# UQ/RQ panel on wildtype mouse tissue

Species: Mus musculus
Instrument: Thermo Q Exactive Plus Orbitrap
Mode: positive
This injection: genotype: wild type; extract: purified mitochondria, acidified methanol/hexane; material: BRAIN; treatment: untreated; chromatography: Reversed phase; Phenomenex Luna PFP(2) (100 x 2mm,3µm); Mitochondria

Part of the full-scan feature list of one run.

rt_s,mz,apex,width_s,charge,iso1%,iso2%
25,715.207,2.7e5,1,1,32,13
25,759.175,1.3e5,1,-,-,-
26,723.186,4.9e5,1,1,31,9
26,769.192,4.5e5,1,1,27,8
26,739.158,8.5e5,2,1,31,16
26,707.220,7.2e5,2,1,32,-
26,709.199,4.3e5,2,1,26,-
26,704.217,7.1e5,3,-,-,-
26,711.200,1.1e5,4,2,55,-
27,712.199,1.1e6,3,2,53,-
27,875.270,4.7e5,3,2,75,-
27,705.201,2.0e5,1,-,-,-
27,696.226,1.8e5,3,2,66,-
27,702.266,5.9e6,4,1,28,-
27,883.258,6.5e5,3,2,74,-
27,705.217,1.6e5,2,-,-,-
27,704.713,4.8e5,3,-,-,-
27,713.701,3.1e5,3,2,72,-
28,686.250,2.9e5,4,1,30,-
28,704.270,3.2e5,1,-,-,-
29,806.569,2.5e6,3,-,-,-
29,685.244,1.0e6,4,-,-,-
29,858.731,1.3e5,3,1,67,-
29,848.620,1.3e5,3,1,64,-
29,976.778,1.2e5,2,-,-,-
29,815.699,4.3e6,3,1,47,13
29,785.581,7.5e5,3,-,-,-
29,671.201,5.6e5,2,1,31,-
29,774.602,2.4e5,3,1,44,-
29,898.727,2.3e5,2,1,64,-
29,732.553,2.1e5,3,-,-,-
29,872.714,1.6e5,3,1,67,-
29,862.632,1.6e5,3,-,-,-
29,800.617,1.3e5,1,-,-,-
29,833.250,1.3e5,3,1,44,-
29,792.590,1.4e7,3,1,52,17
29,734.570,9.5e6,3,1,45,11
29,760.584,7.7e6,3,1,44,24
29,758.569,6.1e6,3,1,45,-
29,810.600,4.4e6,3,1,47,30
29,813.684,4.1e6,3,1,55,-
29,834.598,2.7e6,3,1,54,38
29,808.584,1.8e6,3,1,44,-
29,900.740,1.7e6,3,1,57,19
29,818.600,1.5e6,3,1,51,-
29,746.601,9.5e5,3,1,47,27
29,820.613,8.9e5,3,1,47,18
29,720.588,6.4e5,3,1,45,9
29,744.588,4.7e5,3,1,48,-
29,874.727,4.2e5,2,-,-,-
29,766.571,3.3e5,3,1,54,-
29,924.742,1.9e5,2,1,54,-
29,886.733,1.4e5,3,1,48,-
29,839.647,1.3e5,2,-,-,-
29,804.573,1.2e5,2,-,-,-
29,824.613,1.2e5,2,1,46,-
29,786.600,6.6e6,3,-,-,-
29,788.614,3.0e6,3,1,43,-
29,787.590,2.8e6,3,-,-,-
29,784.588,1.8e6,3,-,-,-
29,684.258,1.6e6,3,-,-,-
29,782.570,1.4e6,3,1,51,-
29,807.572,1.4e6,3,-,-,-
29,689.210,7.9e5,3,1,30,11
29,801.686,7.3e5,3,1,50,19
29,768.564,6.3e5,3,1,44,-
29,666.244,6.1e5,1,-,-,-
29,926.757,5.0e5,3,1,60,-
29,846.308,4.5e5,3,1,46,14
29,790.577,3.2e5,3,-,-,-
29,770.599,2.2e5,3,1,43,92
29,828.298,2.0e5,1,1,39,-
29,833.724,2.0e5,3,-,-,-
29,851.265,1.3e5,3,-,-,-
29,950.762,1.3e5,2,1,55,-
29,833.568,1.2e5,3,-,-,-
29,817.586,1.6e5,3,-,-,-
29,799.673,1.4e5,3,-,-,-
29,832.577,2.7e5,3,-,-,-
29,764.620,2.4e5,3,1,30,-
29,864.320,1.4e5,3,1,36,-
29,705.217,1.5e5,1,-,-,-
30,812.548,1.2e6,1,-,-,-
30,756.552,2.2e5,1,1,45,-
30,705.201,1.9e5,1,-,-,-
30,603.204,4.5e6,1,1,26,11
30,619.166,1.9e5,1,-,-,-
30,657.234,1.6e5,1,-,-,-
30,615.227,2.7e6,2,2,50,-
30,720.296,8.3e5,1,1,29,19
30,667.237,7.6e5,1,2,51,-
30,755.248,4.0e5,1,1,31,18
30,660.188,3.5e5,1,2,52,-
30,652.204,3.1e5,1,2,52,-
30,606.733,2.2e5,1,-,-,-
30,831.248,2.1e5,0,1,53,-
30,600.191,1.9e5,1,2,93,-
30,725.785,1.8e5,0,-,-,-
30,823.261,1.7e5,1,-,-,-
30,923.337,6.7e5,1,1,44,15
30,940.367,6.7e5,1,1,37,-
30,735.774,5.7e5,2,1,26,-
30,607.241,3.9e5,2,-,-,-
30,698.315,3.2e5,1,1,30,20
30,923.843,1.8e5,1,2,168,-
30,936.417,1.5e5,1,1,46,-
30,737.284,1.3e7,2,1,31,21
30,975.382,5.2e6,2,1,42,29
30,734.277,2.4e6,2,2,61,-
30,990.376,1.3e6,1,2,82,-
30,771.222,1.0e6,2,-,-,-
30,871.328,6.5e5,1,2,72,-
30,854.324,3.9e5,2,2,54,-
30,972.373,2.9e5,1,2,83,-
30,992.365,2.4e5,1,-,-,-
30,639.257,2.2e5,1,1,28,14
30,973.876,1.4e5,1,2,64,-
30,819.319,2.0e6,1,1,47,14
30,819.822,7.5e5,1,2,126,-
30,964.390,5.8e5,1,2,80,-
30,648.260,2.3e5,1,2,50,-
30,838.300,1.1e5,1,2,88,-
30,938.370,1.6e6,1,2,81,-
30,774.222,1.6e5,2,-,-,-
30,767.325,5.5e5,1,-,-,-
30,972.666,3.1e5,2,1,59,23
30,624.715,2.1e5,2,1,20,-
30,996.663,1.8e5,2,1,48,-
31,715.303,5.6e7,1,1,32,20
31,953.401,2.5e7,1,1,49,28
31,953.902,4.5e6,1,1,53,15
31,834.353,2.8e6,1,2,71,-
31,886.361,2.3e6,1,2,69,-
31,965.389,5.4e5,1,-,-,-
31,715.040,4.1e5,1,1,30,-
31,767.813,3.8e5,1,1,37,-
31,715.565,3.3e5,1,1,28,22
31,715.099,2.6e5,1,-,-,-
31,998.680,2.1e5,2,-,-,-
31,847.328,2.1e5,1,-,-,-
31,952.996,1.8e5,0,-,-,-
31,980.368,1.6e5,1,1,65,30
31,714.966,1.3e5,1,-,-,-
31,715.511,3.1e5,1,-,-,-
31,845.841,3.0e5,1,-,-,-
31,973.375,2.0e5,1,-,-,-
31,836.848,1.9e5,1,-,-,-
31,675.225,1.8e5,1,-,-,-
31,715.800,1.6e5,1,1,35,-
31,897.356,1.6e5,1,2,85,-
31,855.329,1.4e5,1,-,-,-
31,735.277,1.2e6,2,-,-,-
31,623.213,7.8e5,2,2,53,-
31,853.326,6.1e5,2,2,72,-
31,727.288,4.4e5,1,2,50,-
31,742.263,4.1e5,2,2,66,-
31,607.740,2.8e5,2,2,108,-
31,737.784,1.7e5,2,1,41,-
31,966.877,1.4e5,1,-,-,-
31,861.313,1.3e5,1,2,81,-
31,856.341,1.2e5,1,2,74,-
31,772.221,5.6e5,2,1,68,-
31,846.331,4.4e5,1,2,73,-
31,726.288,3.4e5,2,2,72,-
31,965.886,3.3e5,1,2,72,-
31,618.235,2.7e5,1,2,43,-
31,979.379,2.0e5,2,-,-,-
31,898.348,1.5e5,1,-,-,-
31,769.221,2.8e6,2,1,35,-
31,843.278,2.3e6,2,1,37,-
31,635.142,1.5e5,2,-,-,-
31,949.355,1.4e5,1,2,66,-
31,786.297,1.2e5,2,-,-,-
31,695.243,2.8e5,2,1,34,17
31,759.270,2.7e5,2,-,-,-
31,836.380,2.0e6,1,1,35,-
31,753.251,1.7e6,2,1,33,-
31,841.301,6.2e5,1,1,37,-
31,619.164,2.2e5,2,1,28,22
31,857.264,1.7e5,1,1,42,-
32,671.119,5.8e5,1,1,28,59
32,655.146,7.5e5,1,1,23,41
32,836.549,4.8e5,2,-,-,-
32,887.563,3.3e5,2,1,54,-
32,629.547,2.6e5,2,1,32,11
32,928.591,2.2e5,1,-,-,-
32,639.167,1.7e5,1,1,34,67
32,652.536,1.6e5,2,-,-,-
32,791.205,1.3e5,1,1,63,45
32,838.559,1.3e5,2,1,35,-
32,703.278,1.3e5,1,-,-,-
32,603.204,3.0e6,2,1,25,11
32,759.163,1.9e5,1,-,-,-
32,806.323,1.8e5,1,-,-,-
32,775.243,1.5e5,1,1,42,24
32,726.256,1.6e5,1,1,34,-
32,933.618,2.3e5,1,1,56,22
32,627.168,1.9e5,3,1,27,-
32,963.365,1.7e5,1,1,40,-
32,859.344,1.5e5,1,1,51,47
32,674.283,2.0e5,1,1,26,71
32,778.302,1.9e5,1,1,31,67
32,621.250,1.9e5,1,1,31,43
32,609.228,1.4e5,1,-,-,-
32,937.349,1.2e5,1,-,-,-
32,815.566,1.2e5,2,-,-,-
33,625.187,8.6e5,2,1,25,-
33,909.544,3.7e5,2,1,54,-
33,707.222,2.7e5,3,-,-,-
33,756.552,1.5e5,1,1,42,-
33,765.180,4.0e5,1,1,28,38
33,683.145,2.3e5,1,-,-,-
33,823.139,1.6e5,1,1,26,68
33,702.273,1.4e5,2,-,-,-
34,713.067,1.7e5,1,-,-,-
34,711.069,1.5e5,1,-,-,-
34,715.065,1.4e5,1,-,-,-
38,812.535,1.4e6,7,-,-,-
38,790.551,2.7e5,7,-,-,-
38,836.531,5.3e5,7,1,53,28
40,933.622,2.8e5,5,1,54,25
40,768.560,1.7e5,6,-,-,-
41,909.543,3.9e5,5,1,51,-
42,685.315,2.0e5,2,1,32,7
42,737.261,1.4e5,2,1,42,48
42,691.336,1.2e5,1,1,34,-
42,671.325,2.5e5,2,1,34,8
42,628.215,1.4e5,2,1,27,-
42,647.368,9.8e5,2,1,35,9
42,623.368,3.6e5,2,1,35,9
42,764.397,1.2e5,2,1,38,18
43,806.570,7.5e5,16,1,51,-
43,832.580,1.4e5,4,1,45,-
43,780.556,1.2e5,6,1,46,-
43,758.570,2.0e6,28,1,47,-
43,735.573,1.4e6,26,-,-,-
43,810.604,1.3e6,16,1,47,-
43,761.589,1.1e6,28,-,-,-
43,788.617,9.4e5,5,1,39,-
43,808.588,6.2e5,14,1,44,-
43,782.570,5.4e5,15,1,47,-
43,616.187,3.7e5,3,1,35,40
43,756.552,1.5e5,5,1,49,-
43,638.165,1.4e5,3,-,-,-
43,830.550,2.0e5,3,1,49,-
43,644.190,1.3e5,2,1,32,43
43,602.205,3.0e5,2,1,34,28
44,925.518,2.4e5,3,1,52,-
45,979.580,2.4e5,2,1,51,-
46,836.529,5.3e5,3,1,51,30
46,812.532,1.5e6,3,-,-,-
47,933.591,3.2e5,2,1,57,17
47,795.603,2.2e5,14,-,-,-
47,981.591,5.2e5,2,1,55,69
48,959.609,5.2e6,2,1,52,17
48,997.558,1.3e5,2,1,53,12
48,792.590,5.1e6,12,1,51,17
48,734.570,3.1e6,30,-,-,-
48,760.585,2.5e6,29,-,-,-
48,788.621,9.0e5,3,1,41,-
48,818.603,5.4e5,13,1,54,-
48,736.577,3.6e5,25,-,-,-
48,817.718,1.5e5,15,-,-,-
49,620.219,3.5e5,2,1,35,49
49,604.248,1.3e5,2,1,30,36
53,627.535,1.5e6,198,-,-,-
53,651.535,5.1e5,198,-,-,-
54,796.563,1.2e5,1,-,-,-
54,768.541,9.2e5,2,1,47,13
54,751.512,2.4e5,1,-,-,-
54,773.489,1.7e5,1,-,-,-
54,752.515,2.3e5,2,1,38,11
54,628.539,6.7e5,198,-,-,-
54,905.595,5.3e5,204,-,-,-
55,904.591,1.0e6,203,-,-,-
56,887.565,5.1e5,203,-,-,-
56,708.489,2.1e5,2,1,41,11
56,888.569,2.8e5,197,-,-,-
57,664.463,2.7e5,2,1,40,11
58,989.657,1.2e5,2,1,53,23
59,620.437,3.0e5,2,1,37,9
61,732.550,1.2e5,4,1,40,-
63,688.520,1.4e5,3,1,42,-
65,644.495,2.1e5,3,1,34,8
66,880.598,1.2e5,194,-,-,-
66,600.466,1.8e5,4,1,40,-
69,652.538,2.5e5,199,-,-,-
74,614.484,1.7e5,3,1,34,-
85,929.596,2.2e5,183,-,-,-
86,928.592,3.8e5,187,-,-,-
86,653.546,1.2e5,199,-,-,-
87,603.534,2.3e5,197,-,-,-
87,672.527,1.5e5,3,1,39,-
88,838.539,1.8e5,109,-,-,-
89,911.562,2.6e5,204,-,-,-
93,616.177,4.7e5,9,-,-,-
94,617.179,2.0e5,9,-,-,-
105,912.570,1.4e5,203,-,-,-
115,906.605,4.2e5,197,-,-,-
118,630.548,2.3e5,191,-,-,-
120,907.611,1.9e5,197,-,-,-
125,629.548,5.8e5,197,-,-,-
129,889.579,2.3e5,197,-,-,-
143,684.203,1.8e5,215,-,-,-
145,630.192,3.1e5,16,-,-,-
145,685.205,1.2e5,213,-,-,-
146,711.227,1.4e5,14,-,-,-
147,631.195,1.4e5,15,-,-,-
160,788.614,6.6e5,178,-,-,-
195,758.223,1.4e5,218,-,-,-
231,790.552,3.6e5,191,-,-,-
232,812.536,1.7e6,186,1,48,-
232,837.536,4.1e5,184,-,-,-
232,838.557,1.8e5,7,1,39,-
235,791.560,1.9e5,199,-,-,-
237,786.601,8.2e6,10,1,47,-
237,792.590,7.0e6,10,1,52,21
237,734.570,5.4e6,10,1,45,12
237,760.585,3.5e6,10,1,46,-
237,810.602,2.8e6,10,1,48,-
237,758.570,2.0e6,9,1,48,-
237,762.604,1.6e6,10,1,39,-
237,818.603,1.3e6,9,1,52,-
237,808.585,1.2e6,5,1,48,-
237,806.571,1.1e6,10,1,53,-
237,782.570,7.7e5,6,1,46,-
237,746.605,7.7e5,12,1,47,36
237,814.562,7.2e5,9,1,39,-
237,856.582,6.4e5,5,1,54,21
237,720.590,5.2e5,10,1,47,8
237,756.552,4.9e5,5,1,45,-
237,832.580,2.9e5,5,1,44,-
237,764.625,2.7e5,8,1,31,-
237,838.633,2.7e5,4,-,-,-
237,766.559,2.4e5,13,1,48,-
237,780.555,2.3e5,5,1,47,-
237,774.607,1.9e5,13,1,50,-
237,922.725,1.6e5,5,1,55,-
237,772.604,1.6e5,12,-,-,-
237,842.596,1.5e5,5,1,43,24
237,862.640,1.4e5,12,-,-,-
237,839.659,1.4e5,4,-,-,-
237,858.732,1.3e5,13,1,61,-
237,833.575,1.2e5,6,-,-,-
237,800.618,1.2e5,10,-,-,-
237,834.601,7.2e6,10,1,54,19
237,788.616,3.5e6,9,1,40,-
237,815.702,2.2e6,13,1,49,14
237,813.682,2.1e6,12,1,47,-
237,900.741,1.8e6,11,1,54,19
237,820.619,1.6e6,10,1,52,17
237,784.590,1.4e6,9,1,48,-
237,768.580,7.4e5,11,1,46,-
237,926.757,5.6e5,10,1,61,17
237,874.728,3.7e5,12,1,59,13
237,790.581,3.7e5,7,-,-,-
237,801.689,3.1e5,13,1,52,14
237,898.732,2.4e5,10,1,57,-
237,770.602,2.2e5,10,-,-,-
237,924.744,1.8e5,10,1,54,-
237,872.714,1.5e5,10,1,56,-
237,950.762,1.4e5,12,1,61,-
237,864.659,1.3e5,12,1,46,27
237,824.624,1.3e5,8,1,54,-
237,952.774,1.2e5,10,1,48,-
237,976.779,1.2e5,11,1,54,31
237,886.734,1.2e5,10,1,47,-
240,836.531,2.7e6,5,-,-,-
240,838.537,4.6e5,5,1,21,19
240,837.517,1.5e6,5,-,-,-
244,738.502,1.6e5,7,1,47,-
245,744.599,2.6e6,2,1,47,-
245,726.590,1.4e6,2,1,46,-
245,766.576,3.9e5,3,1,50,-
246,628.196,2.3e6,2,1,60,46
246,634.453,1.3e5,20,-,-,-
246,678.480,1.3e5,20,-,-,-
247,770.619,1.3e5,4,1,60,-
248,648.389,2.3e5,2,-,-,-
248,716.550,1.3e5,15,-,-,-
250,628.500,1.7e5,12,1,33,-
250,672.523,1.7e5,15,1,52,-
250,722.506,1.2e5,11,-,-,-
250,728.606,1.6e6,3,1,48,-
250,750.589,6.7e5,3,1,51,18
250,710.598,5.2e5,4,1,47,-
250,620.437,1.8e5,31,-,-,-
250,708.488,1.7e5,21,-,-,-
250,642.511,1.3e5,11,-,-,-
251,648.482,1.2e5,13,2,53,-
252,677.501,1.1e5,8,-,-,-
254,718.550,1.4e5,4,-,-,-
255,702.215,2.5e6,2,1,67,54
255,607.392,1.5e6,2,1,41,-
255,603.458,1.8e5,13,2,68,-
255,680.476,1.5e5,14,1,60,-
256,772.632,7.3e5,4,1,48,-
256,798.649,6.7e5,4,1,48,-
256,794.611,6.3e5,4,1,50,-
256,820.626,5.6e5,6,1,50,-
